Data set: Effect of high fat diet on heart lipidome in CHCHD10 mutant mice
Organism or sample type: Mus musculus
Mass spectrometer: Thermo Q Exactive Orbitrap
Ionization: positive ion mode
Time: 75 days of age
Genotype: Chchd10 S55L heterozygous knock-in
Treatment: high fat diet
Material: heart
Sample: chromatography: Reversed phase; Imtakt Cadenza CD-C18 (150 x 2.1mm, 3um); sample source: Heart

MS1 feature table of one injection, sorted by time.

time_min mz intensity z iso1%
0.26 328.9154 3.6e5 1 14
1.79 630.0707 5.4e5 - -
1.81 608.0885 9.6e5 1 27
1.81 892.2893 5.1e5 - -
1.83 489.1140 2.8e6 1 17
1.83 487.1159 2.0e6 1 20
1.83 786.1636 1.4e6 1 35
1.83 276.1913 1.1e6 - -
1.83 588.1099 6.9e5 1 25
1.83 538.1285 3.3e5 - -
1.83 807.4347 2.8e5 - -
1.85 348.0698 4.6e6 1 9
1.85 399.1440 3.8e6 1 14
1.85 349.0539 2.6e6 1 12
1.85 305.0467 1.8e6 1 6
1.85 301.1518 1.7e6 - -
1.85 343.2336 1.3e6 - -
1.85 369.2493 9.8e5 1 23
1.85 338.0300 6.6e5 - -
1.85 364.0646 5.5e5 - -
1.85 584.2050 4.9e5 - -
1.85 385.1285 3.5e5 - -
1.85 613.1589 3.5e5 1 25
1.85 667.8054 3.0e5 2 50
1.85 385.2548 2.7e5 - -
1.87 308.0905 2.0e6 1 14
1.87 369.2128 8.4e5 - -
1.87 268.1627 8.3e5 - -
1.87 432.2212 6.9e5 - -
1.87 282.1193 5.6e5 - -
1.89 280.0916 4.2e6 - -
1.89 284.1367 2.7e6 - -
1.89 262.1281 1.5e6 - -
1.89 300.0838 5.9e5 - -
1.89 395.1687 4.4e5 - -
1.89 283.0185 3.8e5 - -
1.89 409.2708 3.2e5 - -
1.91 265.1113 2.6e6 1 13
1.91 387.0096 1.2e6 1 11
1.91 371.0358 8.5e5 - -
1.91 433.1429 6.4e5 - -
1.91 386.0254 5.2e5 - -
1.91 408.9915 5.0e5 - -
1.91 336.2236 4.4e5 - -
1.91 370.0518 4.0e5 1 24
1.91 320.9744 3.9e5 - -
1.91 424.9654 3.8e5 - -
1.91 325.2328 3.8e5 - -
1.91 408.0080 2.8e5 - -
1.93 274.8728 9.6e5 - -
1.93 323.2172 7.9e5 - -
1.93 286.1047 7.6e5 - -
1.93 265.2117 7.3e5 - -
1.93 333.9753 6.1e5 - -
1.93 258.8990 5.8e5 - -
1.93 365.2278 5.8e5 - -
1.93 318.0014 5.5e5 - -
1.93 361.0391 4.6e5 - -
1.93 438.1789 4.6e5 - -
1.93 443.0622 4.6e5 - -
1.93 264.8440 4.5e5 - -
1.93 401.1137 4.3e5 - -
1.93 368.0286 4.3e5 - -
1.93 307.2223 4.2e5 - -
1.93 459.0362 4.0e5 - -
1.93 336.9482 3.6e5 - -
1.93 469.0960 3.5e5 - -
1.93 384.0023 3.3e5 - -
1.93 343.9628 3.3e5 - -
1.93 390.2592 2.9e5 - -
1.95 354.9845 1.6e6 - -
1.95 332.2537 1.3e6 1 21
1.95 369.9842 1.2e6 - -
1.95 323.0835 1.1e6 - -
1.95 339.0106 1.0e6 - -
1.95 285.8946 8.9e5 - -
1.95 353.8820 8.0e5 - -
1.95 269.9206 7.7e5 - -
1.95 330.0725 7.7e5 - -
1.95 337.9080 7.6e5 - -
1.95 454.1529 7.4e5 - -
1.95 406.8882 7.0e5 - -
1.95 408.9236 6.5e5 - -
1.95 354.0103 6.4e5 - -
1.95 307.1096 5.5e5 - -
1.95 271.1371 5.3e5 - -
1.95 392.9493 5.0e5 - -
1.95 275.8658 4.9e5 - -
1.95 339.0573 4.6e5 - -
1.95 343.8534 4.5e5 - -
1.95 259.8919 4.3e5 - -
1.95 275.9755 4.0e5 - -
1.95 517.9553 4.0e5 - -
1.95 438.8361 3.9e5 - -
1.95 470.0801 3.8e5 - -
1.95 547.2664 3.4e5 - -
1.95 254.0688 3.3e5 - -
1.95 280.0457 3.2e5 - -
1.95 493.0429 3.0e5 - -
1.95 579.1673 3.0e5 - -
